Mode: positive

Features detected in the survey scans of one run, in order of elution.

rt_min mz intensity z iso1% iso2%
46.10 701.7 2.2e5 - - -
46.10 376.1 1.9e5 - - -
46.15 607.9 2.2e5 - - -
46.15 560.7 2.1e5 - - -
46.15 644.5 2.1e5 - - -
46.15 667.7 2.0e5 - - -
46.15 496.5 2.0e5 - - -
46.15 464.8 2.0e5 - - -
46.15 627.5 1.9e5 - - -
46.20 510.3 2.9e5 - - -
46.20 557.2 2.4e5 - - -
46.20 549.7 2.2e5 - - -
46.20 586.9 2.2e5 - - -
46.20 623.6 2.1e5 - - -
46.20 459.2 1.8e5 - - -
46.24 675.5 2.8e5 - - -
46.24 637.0 2.5e5 - - -
46.24 588.9 2.2e5 - - -
46.24 695.3 2.2e5 - - -
46.24 512.5 1.9e5 - - -
46.24 544.5 1.9e5 - - -
46.28 501.5 2.9e5 - - -
46.28 599.0 2.8e5 - - -
46.28 615.6 2.3e5 - - -
46.28 524.3 2.3e5 - - -
46.28 440.8 2.3e5 - - -
46.28 731.6 2.1e5 - - -
46.32 592.0 3.0e5 - - -
46.32 459.7 2.1e5 - - -
46.32 624.1 2.0e5 - - -
46.32 597.1 2.0e5 - - -
46.32 490.2 1.9e5 - - -
46.32 482.4 1.9e5 - - -
46.37 517.5 2.2e5 - - -
46.37 498.2 2.2e5 - - -
46.37 519.8 2.1e5 - - -
46.37 493.6 2.1e5 - - -
46.37 733.0 2.0e5 - - -
46.42 659.9 3.1e5 - - -
46.42 487.0 1.9e5 - - -
46.46 598.5 3.5e5 - - -
46.46 649.8 2.5e5 - - -
46.46 530.2 1.9e5 - - -
46.51 525.6 2.3e5 - - -
46.51 625.1 2.1e5 - - -
46.51 582.8 1.9e5 - - -
46.56 375.8 2.2e5 - - -
46.60 443.5 2.1e5 - - -
46.60 666.3 2.0e5 - - -
46.65 742.3 2.0e5 - - -
46.65 613.9 1.9e5 - - -
46.65 549.0 1.8e5 1 57 -
46.70 453.3 3.4e5 - - -
46.70 366.1 2.1e5 - - -
46.75 453.7 3.0e5 - - -
46.75 605.6 2.4e5 - - -
46.75 659.2 2.4e5 - - -
46.75 417.6 2.0e5 - - -
46.75 489.8 1.8e5 - - -
46.80 611.2 2.0e5 - - -
46.80 443.1 1.9e5 - - -
46.88 564.1 2.2e5 - - -
46.93 540.3 2.6e5 - - -
46.93 398.0 2.0e5 - - -
46.97 543.1 2.0e5 - - -
46.97 491.8 2.0e5 - - -
47.02 632.7 2.7e5 - - -
47.02 542.4 2.4e5 - - -
47.02 728.6 2.3e5 - - -
47.07 510.5 2.2e5 - - -
47.07 502.3 2.0e5 - - -
47.07 560.2 1.9e5 - - -
47.12 671.6 2.4e5 - - -
47.12 389.0 2.1e5 - - -
47.12 390.2 1.9e5 - - -
47.12 498.9 1.9e5 - - -
47.17 389.6 2.8e5 - - -
47.17 636.9 2.1e5 - - -
47.17 692.5 1.9e5 - - -
47.17 550.5 1.8e5 - - -
47.21 595.1 2.4e5 - - -
47.21 563.4 2.4e5 - - -
47.21 489.1 1.9e5 - - -
47.21 610.5 1.9e5 - - -
47.25 478.2 3.1e5 - - -
47.25 637.3 2.8e5 - - -
47.25 606.3 1.9e5 - - -
47.30 686.1 2.3e5 - - -
47.30 637.8 2.0e5 - - -
47.30 666.9 1.9e5 - - -
47.35 562.2 2.2e5 - - -
47.35 370.9 2.1e5 - - -
47.44 561.6 3.2e5 - - -
47.44 376.0 2.9e5 - - -
47.44 638.5 2.6e5 - - -
47.44 369.8 2.6e5 - - -
47.44 489.9 2.0e5 - - -
47.44 465.5 2.0e5 - - -
47.44 605.3 1.9e5 - - -
47.49 371.8 2.1e5 - - -
47.49 658.2 2.1e5 - - -
47.49 678.7 2.0e5 - - -
47.49 495.8 1.9e5 - - -
47.49 670.0 1.9e5 1 60 -
47.49 591.4 1.9e5 - - -
47.53 660.2 2.9e5 - - -
47.53 549.5 2.1e5 - - -
47.58 560.8 3.9e5 - - -
47.58 460.6 2.0e5 - - -
47.58 391.6 1.9e5 - - -
47.63 464.0 3.4e5 - - -
47.63 611.3 2.6e5 - - -
47.63 590.4 2.2e5 - - -
47.63 489.5 2.0e5 - - -
47.63 520.8 1.9e5 - - -
47.68 651.0 2.1e5 - - -
47.68 491.8 2.0e5 - - -
47.73 656.5 2.2e5 - - -
47.73 562.6 2.1e5 - - -
47.73 601.0 2.1e5 - - -
47.73 538.5 1.9e5 - - -
47.73 619.2 1.9e5 - - -
47.77 553.6 2.3e5 - - -
47.77 599.1 2.1e5 - - -
47.77 661.2 2.0e5 - - -
47.77 541.9 1.9e5 - - -
47.77 587.2 1.9e5 - - -
47.77 571.9 1.8e5 - - -
47.82 597.5 2.0e5 - - -
47.82 369.0 2.0e5 - - -
47.82 458.9 2.0e5 - - -
47.86 375.2 2.6e5 - - -
47.86 464.5 2.3e5 - - -
47.86 591.8 2.0e5 - - -
47.91 500.0 2.0e5 - - -
47.96 675.2 3.2e5 - - -
48.01 541.3 2.2e5 - - -
48.01 449.3 1.9e5 - - -
48.01 643.3 1.9e5 - - -
48.05 632.1 2.8e5 - - -
48.05 604.4 2.5e5 - - -
48.05 563.4 2.1e5 - - -
48.05 598.7 2.0e5 - - -
48.05 562.1 1.9e5 - - -
48.09 722.1 2.3e5 - - -
48.14 658.7 2.2e5 - - -
48.24 492.5 1.9e5 - - -
48.24 633.4 1.9e5 - - -
48.29 618.8 2.1e5 - - -
48.29 539.1 2.1e5 - - -
48.29 574.6 2.0e5 - - -
48.34 564.5 3.0e5 - - -
48.34 735.1 2.5e5 1 52 -
48.34 636.8 2.0e5 - - -
48.39 565.5 2.4e5 - - -
48.39 695.2 1.9e5 - - -
48.43 374.1 2.3e5 - - -
48.43 607.6 2.1e5 - - -
48.43 592.3 1.8e5 - - -
48.48 569.6 2.1e5 - - -
48.48 554.1 1.9e5 - - -
48.53 476.3 1.9e5 - - -
48.58 535.7 3.1e5 - - -
48.58 486.6 2.1e5 - - -
48.58 728.4 1.9e5 - - -
48.58 366.1 1.9e5 - - -
48.67 646.1 1.9e5 - - -
48.67 578.6 1.9e5 - - -
48.72 461.0 1.8e5 - - -
48.77 365.6 2.9e5 - - -
48.82 631.7 3.8e5 - - -
48.82 405.0 3.3e5 - - -
48.82 592.8 1.8e5 - - -
48.87 515.9 2.0e5 - - -
48.91 518.4 2.2e5 - - -
48.91 629.0 2.0e5 - - -
48.91 610.4 1.9e5 - - -
48.91 542.0 1.9e5 - - -
48.96 463.0 2.2e5 - - -
48.96 540.1 2.0e5 - - -
48.96 608.2 1.9e5 - - -
49.06 495.4 2.2e5 - - -
49.06 601.1 2.2e5 - - -
49.06 653.6 2.0e5 - - -
49.06 371.0 2.0e5 - - -
49.10 581.9 2.6e5 - - -
49.15 390.0 3.3e5 - - -
49.15 555.4 2.5e5 - - -
49.15 630.4 2.2e5 - - -
49.15 376.0 2.1e5 - - -
49.15 495.0 2.1e5 - - -
49.20 389.6 2.7e5 - - -
49.20 593.2 2.0e5 - - -
49.20 734.8 1.9e5 - - -
49.20 545.4 1.8e5 - - -
49.25 372.0 2.8e5 - - -
49.25 714.4 2.0e5 - - -
49.25 592.5 1.9e5 - - -
49.30 485.6 2.1e5 - - -
49.30 505.5 1.9e5 - - -
49.35 696.2 2.1e5 - - -
49.35 556.2 1.8e5 - - -
49.45 375.5 2.3e5 - - -
49.49 389.1 1.8e5 - - -
49.54 588.9 2.3e5 - - -
49.59 519.8 2.8e5 - - -
49.59 631.7 2.7e5 - - -
49.59 461.7 2.3e5 - - -
49.59 633.9 2.0e5 - - -
49.59 658.7 1.9e5 - - -
49.59 664.0 1.9e5 1 63 -
49.64 475.9 3.1e5 - - -
49.64 494.3 3.1e5 - - -
49.69 520.2 2.6e5 - - -
49.69 535.4 2.1e5 - - -
49.69 526.0 2.0e5 - - -
49.69 645.7 2.0e5 - - -
49.73 479.2 3.5e5 1 48 -
49.73 475.6 2.1e5 - - -
49.73 371.0 2.1e5 - - -
49.73 412.7 1.9e5 - - -
49.73 615.6 1.8e5 - - -
49.78 657.8 2.7e5 - - -
49.83 575.9 3.0e5 - - -
49.83 632.2 2.3e5 - - -
49.88 375.8 1.9e5 - - -
49.93 519.0 1.9e5 - - -
49.97 575.5 3.4e5 - - -
49.97 542.5 2.2e5 - - -
49.97 395.4 2.1e5 - - -
49.97 610.6 2.0e5 - - -
49.97 558.0 1.8e5 - - -
50.02 359.9 2.4e5 - - -
50.02 615.9 2.4e5 - - -
50.02 595.0 1.9e5 - - -
50.02 638.1 1.9e5 - - -
50.07 599.0 2.5e5 - - -
50.07 607.6 2.2e5 - - -
50.07 489.6 2.0e5 - - -
50.07 633.2 2.0e5 - - -
50.07 678.3 1.9e5 - - -
50.12 529.1 2.2e5 - - -
50.12 562.9 2.2e5 - - -
50.16 566.4 2.3e5 - - -
50.16 501.8 1.9e5 - - -
50.21 631.0 4.0e5 - - -
50.21 450.0 2.3e5 - - -
50.21 560.8 2.1e5 - - -
50.21 642.3 1.9e5 - - -
50.26 598.7 2.4e5 - - -
50.26 594.7 1.9e5 - - -
50.26 586.3 1.9e5 - - -
50.26 361.0 1.8e5 - - -
50.31 426.0 1.9e5 - - -
50.35 539.8 2.4e5 - - -
50.35 707.6 1.9e5 - - -
50.35 501.1 1.9e5 - - -
50.35 499.2 1.9e5 - - -
50.35 504.4 1.9e5 - - -
50.40 449.6 2.7e5 - - -
50.40 582.7 2.3e5 - - -
50.40 711.7 2.1e5 - - -
50.40 467.1 2.0e5 - - -
50.40 400.0 2.0e5 - - -
50.45 563.6 1.9e5 - - -
50.50 374.9 2.1e5 - - -
50.50 508.5 1.9e5 - - -
50.50 710.0 1.9e5 1 71 -
50.50 552.0 1.9e5 - - -
50.55 475.6 2.5e5 - - -
50.55 599.9 2.2e5 - - -
50.55 712.5 2.2e5 - - -
50.55 689.1 2.0e5 1 60 -
50.55 468.1 1.9e5 - - -
50.60 500.7 2.4e5 - - -
50.65 357.0 2.3e5 - - -
50.65 657.6 2.2e5 - - -
50.65 598.0 2.0e5 - - -
50.65 590.1 1.9e5 - - -
50.69 589.1 3.1e5 - - -
50.69 520.3 2.0e5 - - -
50.78 519.3 2.4e5 - - -
50.83 517.0 2.3e5 - - -
50.83 442.2 2.0e5 - - -
50.83 495.6 1.9e5 - - -
50.88 441.3 2.4e5 - - -
50.88 514.5 1.9e5 - - -
50.88 548.2 1.8e5 - - -
50.92 582.2 2.5e5 - - -
50.92 362.1 1.9e5 - - -
50.92 523.6 1.9e5 - - -
50.97 369.7 2.3e5 - - -
50.97 559.2 1.9e5 - - -
51.02 674.8 2.8e5 - - -
51.07 516.5 4.1e5 - - -
51.07 375.5 2.9e5 - - -
51.07 501.1 2.3e5 - - -
51.07 438.6 2.0e5 - - -
51.07 645.4 1.9e5 - - -
51.07 577.9 1.9e5 - - -
51.12 639.1 2.1e5 - - -
51.12 478.3 1.9e5 - - -
51.12 504.9 1.8e5 - - -
51.17 658.7 2.4e5 - - -
51.17 457.0 2.2e5 - - -
51.21 457.3 1.9e5 - - -
51.21 542.7 1.8e5 - - -
51.26 709.7 3.5e5 - - -
51.26 490.9 2.6e5 - - -
51.26 604.1 2.1e5 - - -
51.26 479.4 2.1e5 - - -
51.26 420.5 1.9e5 - - -
51.31 648.4 2.8e5 - - -
51.31 572.3 2.5e5 - - -
51.31 594.1 2.0e5 - - -
51.31 640.3 1.9e5 - - -
51.36 702.5 2.5e5 - - -
51.36 545.7 2.1e5 - - -
51.36 537.1 2.0e5 - - -
51.40 619.5 3.3e5 - - -
51.40 703.5 2.3e5 - - -
51.40 900.1 2.0e5 - - -
51.40 560.8 1.9e5 - - -
51.40 524.8 1.9e5 - - -
51.45 416.7 2.1e5 - - -
51.50 626.4 2.3e5 - - -
51.50 439.0 2.1e5 - - -
51.55 562.7 2.4e5 - - -
51.55 450.5 2.3e5 - - -
51.55 778.9 2.1e5 - - -
51.55 701.5 2.1e5 - - -
51.55 522.0 1.8e5 - - -
51.59 558.7 2.4e5 - - -
51.59 625.5 1.9e5 - - -
51.59 525.5 1.9e5 - - -
51.64 445.1 2.4e5 - - -
51.64 530.3 2.1e5 - - -
51.64 568.1 2.0e5 - - -
51.64 601.5 1.9e5 - - -
51.64 623.4 1.9e5 - - -
51.64 636.2 1.9e5 - - -
51.68 516.2 2.6e5 - - -
51.68 442.8 2.2e5 - - -
51.68 674.4 2.2e5 - - -
51.68 477.8 2.1e5 - - -
51.68 392.0 2.0e5 - - -
51.68 570.7 2.0e5 - - -
51.68 533.0 2.0e5 - - -
51.68 495.9 2.0e5 - - -
51.68 658.1 1.9e5 - - -
51.73 425.4 3.6e5 - - -
51.73 581.0 3.0e5 - - -
51.73 608.5 2.9e5 - - -
51.73 561.9 2.6e5 - - -
51.73 616.0 2.1e5 - - -
51.73 484.4 2.1e5 - - -
51.73 694.7 2.0e5 - - -
51.73 495.1 2.0e5 - - -
51.73 577.4 2.0e5 - - -
51.73 693.2 1.8e5 - - -
51.78 572.1 2.7e5 - - -
51.78 560.0 2.0e5 - - -
51.83 718.6 2.0e5 - - -
51.83 429.2 2.0e5 - - -
51.83 607.0 1.9e5 - - -
51.83 587.4 1.9e5 - - -
51.83 634.3 1.9e5 - - -
51.88 424.6 3.2e5 - - -
51.88 566.6 2.5e5 - - -
51.88 449.8 2.5e5 - - -
51.88 573.7 2.4e5 - - -
51.88 605.0 2.0e5 - - -
51.88 589.6 1.9e5 - - -
51.88 426.4 1.9e5 - - -
51.93 515.3 2.0e5 - - -
51.93 438.6 2.0e5 - - -
51.93 589.0 1.8e5 - - -
51.97 549.5 3.1e5 - - -
51.97 758.9 1.9e5 - - -
52.02 563.3 2.6e5 - - -
52.02 715.3 2.1e5 - - -
52.02 428.7 2.1e5 - - -
52.06 676.6 2.1e5 - - -
52.06 367.9 2.0e5 - - -
52.06 706.5 1.9e5 - - -
52.11 540.0 3.1e5 - - -
52.11 571.1 2.5e5 - - -
52.11 457.5 1.9e5 - - -
52.16 630.8 2.8e5 - - -
52.16 664.2 2.2e5 - - -
52.16 371.9 1.9e5 - - -
52.16 693.6 1.8e5 - - -
52.21 643.2 2.1e5 - - -
52.21 569.3 2.1e5 - - -
52.26 415.8 2.5e5 - - -
52.31 460.9 1.8e5 - - -
52.35 642.5 1.9e5 - - -
52.45 422.2 2.3e5 - - -
52.50 499.0 2.4e5 - - -
52.50 679.3 2.1e5 - - -
